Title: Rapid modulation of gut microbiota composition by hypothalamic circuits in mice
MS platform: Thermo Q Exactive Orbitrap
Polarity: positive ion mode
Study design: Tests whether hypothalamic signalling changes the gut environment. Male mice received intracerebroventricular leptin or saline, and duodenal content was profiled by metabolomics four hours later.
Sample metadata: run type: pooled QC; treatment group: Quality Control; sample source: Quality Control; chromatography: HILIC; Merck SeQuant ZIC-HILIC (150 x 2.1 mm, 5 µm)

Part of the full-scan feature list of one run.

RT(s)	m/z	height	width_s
446	112.0505	4.8e5	13
446	235.1109	4.4e5	16
446	210.1123	2.0e5	16
446	410.2098	1.0e5	16
446	110.5216	8.5e4	43
446	115.0502	6.9e4	66
446	169.1335	5.8e4	33
446	98.0964	4.7e4	13
449	788.5431	1.4e6	20
449	222.0970	1.0e6	13
449	204.0866	6.5e5	13
449	152.0705	4.0e5	13
449	302.1958	3.2e5	13
449	151.0865	2.1e5	16
449	187.1078	1.5e5	46
449	186.0760	1.3e5	20
449	528.3754	1.0e5	16
449	461.2785	7.9e4	13
449	167.0895	4.8e4	26
449	167.0927	3.9e4	26
452	86.0963	1.4e6	17
452	316.2841	3.8e5	10
452	215.1388	2.4e5	17
452	152.1069	1.8e5	16
452	144.0655	1.6e5	128
452	219.1360	1.4e5	13
452	159.0652	1.4e5	20
452	85.0281	1.3e5	20
452	96.0574	6.6e4	443
455	165.0770	1.4e6	230
455	362.2096	1.1e6	13
455	60.0447	9.3e5	30
455	494.3601	8.0e5	10
455	221.0953	7.7e5	10
455	374.2532	7.3e5	13
455	108.0682	6.5e5	89
455	279.0794	5.5e5	23
455	73.0761	5.2e5	13
455	88.0392	4.5e5	66
455	532.2934	2.9e5	13
455	86.0599	2.8e5	66
455	60.0810	2.8e5	49
455	171.1491	2.6e5	63
455	267.1447	2.2e5	13
455	66.0340	2.2e5	72
455	439.2902	2.0e5	29
455	124.0757	2.0e5	16
455	586.3593	1.8e5	17
455	131.0896	1.8e5	36
455	148.0968	1.6e5	39
455	270.1333	1.6e5	46
455	330.1909	1.5e5	13
455	126.0549	1.4e5	53
455	145.1335	1.3e5	69
455	540.3754	1.2e5	23
455	113.0709	1.0e5	76
455	168.0654	1.0e5	33
455	169.0970	9.1e4	16
455	69.0448	8.8e4	39
455	180.1016	8.0e4	36
455	134.0811	7.9e4	46
455	529.2612	7.9e4	13
455	228.1957	7.3e4	62
455	318.2275	7.3e4	33
455	123.0854	7.2e4	56
455	315.1658	7.2e4	16
455	521.5116	6.5e4	65
455	115.0632	6.1e4	89
455	154.0973	5.6e4	26
455	811.6015	5.1e4	39
455	97.0396	4.0e4	26
459	304.2114	1.2e6	16
459	72.0808	7.2e5	33
459	142.0263	4.4e5	16
459	88.1120	3.6e5	66
459	304.1022	2.8e5	16
459	128.0705	1.2e5	33
459	110.0600	1.1e5	26
459	139.0865	9.9e4	69
459	214.1438	8.2e4	29
459	232.1674	7.9e4	13
459	332.2171	7.3e4	17
459	500.3437	7.2e4	33
459	158.1175	7.1e4	52
459	132.0655	6.7e4	62
459	111.0201	5.7e4	46
459	117.0739	5.1e4	39
459	109.0223	5.1e4	63
459	93.0448	4.7e4	102
459	132.0768	4.1e4	33
459	180.9898	3.8e4	33
462	342.2383	1.3e6	16
462	144.1019	1.3e6	13
462	415.2910	8.6e5	23
462	88.0757	8.5e5	63
462	768.5528	5.0e5	13
462	127.0866	1.6e5	66
462	103.9552	1.2e5	39
462	111.0553	1.1e5	76
462	146.0812	6.9e4	82
462	502.4982	6.5e4	29
462	83.0706	6.3e4	79
465	376.2226	8.6e5	13
465	413.2754	8.5e5	10
465	508.3393	8.3e5	16
465	348.1945	2.8e5	13
465	445.2476	2.2e5	20
465	510.3548	1.8e5	16
465	288.1802	1.8e5	16
465	402.2852	1.6e5	13
465	125.0709	1.5e5	66
465	143.0816	1.4e5	66
465	102.1277	1.3e5	29
465	459.3175	1.1e5	13
465	604.3152	1.0e5	13
465	126.0661	9.1e4	39
465	131.5335	8.6e4	63
465	114.0549	8.4e4	72
465	159.1241	8.1e4	29
465	360.1938	8.0e4	26
465	109.5216	7.9e4	36
465	122.0844	7.5e4	39
465	486.3280	6.5e4	43
465	222.1346	6.4e4	30
465	256.1752	6.3e4	59
465	81.0643	6.0e4	75
465	91.0584	5.1e4	75
469	188.1279	1.0e6	13
469	160.1868	8.2e5	13
469	468.3081	5.6e5	10
469	297.1262	3.9e5	10
469	204.1229	3.1e5	20
469	141.1022	2.0e5	29
469	447.2624	1.3e5	16
469	371.3261	1.3e5	16
469	130.5333	9.8e4	43
469	106.0524	9.2e4	43
469	153.0658	8.1e4	69
469	155.1178	7.3e4	43
469	170.1175	6.8e4	56
469	112.0870	6.3e4	20
469	97.0760	5.9e4	72
472	435.2598	1.4e6	10
472	233.1493	1.3e6	10
472	146.1175	9.0e5	16
472	394.1794	4.8e5	10
472	101.0597	4.4e5	13
472	60.0811	3.7e5	23
472	395.2901	3.3e5	10
472	274.1758	3.2e5	16
472	449.2754	2.2e5	16
472	122.0270	1.9e5	39
472	230.1517	1.8e5	13
472	195.1226	1.8e5	66
472	151.0964	1.7e5	33
472	115.0866	1.7e5	69
472	459.2630	1.5e5	29
472	201.1232	1.3e5	29
472	152.0571	1.3e5	26
472	171.1128	1.2e5	19
472	145.1083	9.1e4	23
472	157.0972	8.3e4	63
472	195.0877	7.7e4	75
472	143.1178	7.6e4	16
472	178.1225	7.4e4	33
472	182.1540	7.4e4	49
472	125.1073	7.2e4	29
472	92.0368	6.9e4	56
472	152.0819	6.3e4	63
472	141.9583	6.0e4	53
472	80.0368	5.8e4	76
472	105.9534	5.0e4	52
475	110.0200	8.4e5	69
475	64.0160	4.8e5	20
475	67.0418	4.7e5	53
475	343.2951	4.6e5	13
475	160.0801	4.6e5	16
475	128.0818	3.7e5	13
475	105.0423	3.0e5	43
475	160.1891	2.1e5	10
475	79.9898	1.8e5	36
475	67.0292	9.5e4	72
475	120.1018	7.2e4	46
475	89.5066	7.0e4	33
475	110.5217	6.0e4	33
478	316.1750	9.9e5	13
478	182.9850	9.0e5	46
478	401.2754	7.1e5	16
478	141.1134	4.5e5	39
478	138.0912	3.6e5	13
478	142.1226	3.1e5	10
478	120.0807	2.6e5	23
478	329.2260	2.6e5	20
478	445.3015	2.4e5	13
478	433.2463	2.1e5	13
478	155.0814	2.1e5	16
478	185.1284	1.8e5	30
478	695.3777	1.6e5	17
478	194.1175	1.6e5	59
478	109.0761	1.5e5	13
